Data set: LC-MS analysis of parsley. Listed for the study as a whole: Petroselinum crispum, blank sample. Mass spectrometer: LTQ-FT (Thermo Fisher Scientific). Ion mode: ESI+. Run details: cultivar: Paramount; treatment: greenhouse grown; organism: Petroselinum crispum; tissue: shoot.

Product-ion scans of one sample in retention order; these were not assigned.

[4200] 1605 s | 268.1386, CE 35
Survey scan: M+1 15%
253.007:44, 252.113:91, 243.076:14, 242.069:9, 229.016:42, 226.233:36, 225.131:23, 224.091:29, 210.107:16, 158.074:11, 153.016:100, 145.144:21, 120.991:12, 118.915:14

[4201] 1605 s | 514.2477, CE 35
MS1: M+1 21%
497.101:25, 496.180:100, 492.346:27, 478.127:35, 454.028:20, 449.342:22, 447.070:21, 396.224:28, 394.092:23, 362.927:24, 353.405:25, 321.126:43, 305.103:24, 165.970:21

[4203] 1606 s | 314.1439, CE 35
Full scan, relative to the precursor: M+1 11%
296.758:100, 296.090:19, 295.208:4, 278.828:3, 134.979:43

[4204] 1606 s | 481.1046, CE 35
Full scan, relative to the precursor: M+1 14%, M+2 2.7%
463.133:7, 352.085:100

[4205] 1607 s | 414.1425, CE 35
406.806:6, 398.930:7, 398.134:20, 380.074:4, 338.762:100, 335.072:7, 320.857:47, 320.004:10, 317.136:5, 254.191:20, 252.045:4, 166.107:9, 162.932:5, 152.006:33

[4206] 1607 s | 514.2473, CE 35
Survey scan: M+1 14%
497.108:35, 496.274:100, 495.491:51, 411.249:41, 393.799:46, 390.020:47, 380.131:34, 365.009:32, 352.104:48, 349.091:44, 281.060:40, 232.140:34, 189.953:40, 167.063:58

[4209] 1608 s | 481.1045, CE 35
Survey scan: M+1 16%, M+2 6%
463.143:6, 352.030:100

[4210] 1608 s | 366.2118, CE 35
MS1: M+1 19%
348.255:46, 330.968:4, 330.156:4, 320.190:9, 305.221:3, 236.979:9, 236.057:100, 234.216:6, 222.992:15, 221.898:9, 204.037:54, 201.949:4, 186.138:16, 184.978:3

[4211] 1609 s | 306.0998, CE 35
143.933:100

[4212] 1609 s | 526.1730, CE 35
508.037:36, 476.832:7, 397.255:11, 393.855:11, 379.113:26, 364.174:100, 353.083:11, 352.209:15, 350.042:29, 347.005:8, 346.244:23, 300.228:8, 202.163:32, 156.112:7

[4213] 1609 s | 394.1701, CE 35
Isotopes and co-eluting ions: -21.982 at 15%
384.655:5, 377.211:22, 376.060:23, 375.177:4, 357.753:11, 348.421:7, 330.305:10, 247.060:14, 228.969:11, 214.912:100, 196.927:31, 178.987:35, 146.902:6, 129.977:4

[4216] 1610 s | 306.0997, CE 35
143.972:100

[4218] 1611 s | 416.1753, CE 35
398.202:23, 353.230:4, 338.950:77, 338.233:15, 335.064:5, 320.966:32, 320.282:16, 254.222:9, 252.072:4, 222.943:4, 166.032:7, 162.861:6, 152.033:100, 134.940:5

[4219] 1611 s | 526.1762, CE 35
508.082:44, 482.374:17, 480.257:18, 397.159:27, 379.174:24, 364.132:100, 353.085:33, 352.126:41, 346.227:48, 335.080:13, 300.223:13, 291.167:14, 202.088:41, 184.108:15

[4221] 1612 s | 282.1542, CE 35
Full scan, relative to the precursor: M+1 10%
265.061:5, 264.290:11, 247.105:6, 229.121:100, 180.149:3, 162.972:10, 85.020:8

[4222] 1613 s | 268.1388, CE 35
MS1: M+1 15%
259.739:9, 250.764:86, 249.888:100, 233.070:31, 226.943:15, 221.983:11, 208.103:6, 201.946:8, 194.176:8, 182.081:7, 169.837:20, 152.100:6, 136.027:31, 88.959:21

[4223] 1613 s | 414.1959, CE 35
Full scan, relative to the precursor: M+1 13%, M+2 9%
396.982:7, 396.121:17, 378.400:4, 295.237:3, 252.007:100, 228.943:3, 216.925:6, 199.074:8, 146.004:17

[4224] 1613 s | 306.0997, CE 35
143.921:100

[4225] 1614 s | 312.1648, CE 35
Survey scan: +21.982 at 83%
302.802:18, 295.052:27, 294.118:100, 284.292:18, 276.874:27, 270.142:4, 266.117:16, 252.241:5, 223.951:4, 203.921:4, 183.118:5, 149.876:9, 131.093:8, 96.975:4

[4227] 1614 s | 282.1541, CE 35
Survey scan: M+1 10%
264.197:9, 229.046:100, 162.976:9, 84.954:9

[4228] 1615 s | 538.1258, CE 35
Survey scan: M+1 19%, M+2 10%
522.149:16, 521.125:15, 411.073:79, 410.057:99, 409.060:35, 336.037:100, 335.076:94, 334.098:66, 319.133:5, 308.017:12, 307.067:8, 306.059:7, 232.128:4, 231.068:7

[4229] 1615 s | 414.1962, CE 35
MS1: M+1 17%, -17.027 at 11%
396.879:20, 396.136:31, 379.013:6, 378.210:6, 368.177:4, 295.028:10, 252.080:100, 216.884:16, 198.953:26, 145.980:18

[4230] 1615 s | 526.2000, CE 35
517.519:17, 510.072:19, 508.226:70, 491.458:20, 465.034:16, 397.241:27, 364.263:100, 353.160:57, 352.007:28, 350.127:77, 349.243:30, 346.244:16, 202.039:35, 155.923:23

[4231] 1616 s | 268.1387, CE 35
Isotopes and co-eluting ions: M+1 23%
253.039:6, 251.044:43, 250.013:100, 238.212:8, 232.882:21, 227.052:20, 225.995:6, 222.024:14, 212.121:11, 210.178:9, 208.228:12, 169.972:20, 151.980:9, 136.015:39

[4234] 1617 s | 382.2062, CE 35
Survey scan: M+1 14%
372.899:25, 365.012:11, 364.238:49, 363.423:12, 346.409:74, 316.843:11, 311.241:21, 292.928:93, 220.117:51, 214.083:22, 213.100:29, 167.057:100, 149.049:52, 121.111:12

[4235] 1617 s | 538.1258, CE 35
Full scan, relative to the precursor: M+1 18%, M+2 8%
522.178:13, 521.123:10, 411.000:79, 410.135:68, 409.076:24, 336.076:100, 335.059:65, 334.079:41, 319.071:6, 318.161:3, 308.140:10, 307.075:7, 306.075:5, 231.086:7

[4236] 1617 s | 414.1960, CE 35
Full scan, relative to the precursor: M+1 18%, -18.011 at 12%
396.946:27, 396.302:41, 378.326:14, 360.848:5, 349.916:6, 325.011:4, 294.961:22, 293.314:7, 252.089:100, 234.946:5, 228.850:12, 216.854:47, 198.928:67, 145.926:19

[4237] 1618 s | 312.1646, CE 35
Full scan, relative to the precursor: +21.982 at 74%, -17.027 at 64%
302.143:9, 295.089:19, 293.981:100, 284.102:30, 271.098:6, 267.328:7, 266.099:16, 252.770:9, 248.043:13, 240.250:7, 232.143:8, 215.069:7, 209.236:9, 187.070:7

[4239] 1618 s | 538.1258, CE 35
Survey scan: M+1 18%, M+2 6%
521.158:19, 520.178:3, 410.051:90, 409.075:59, 335.100:100, 334.063:94, 318.179:5, 317.047:5, 307.163:11, 306.036:10, 232.057:4, 231.000:7

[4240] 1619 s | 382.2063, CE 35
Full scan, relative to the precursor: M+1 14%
365.021:8, 364.100:48, 347.179:9, 310.704:25, 292.864:30, 220.193:12, 214.130:8, 213.084:9, 166.967:100, 150.963:6, 148.842:34, 137.080:7, 131.116:6, 121.110:6
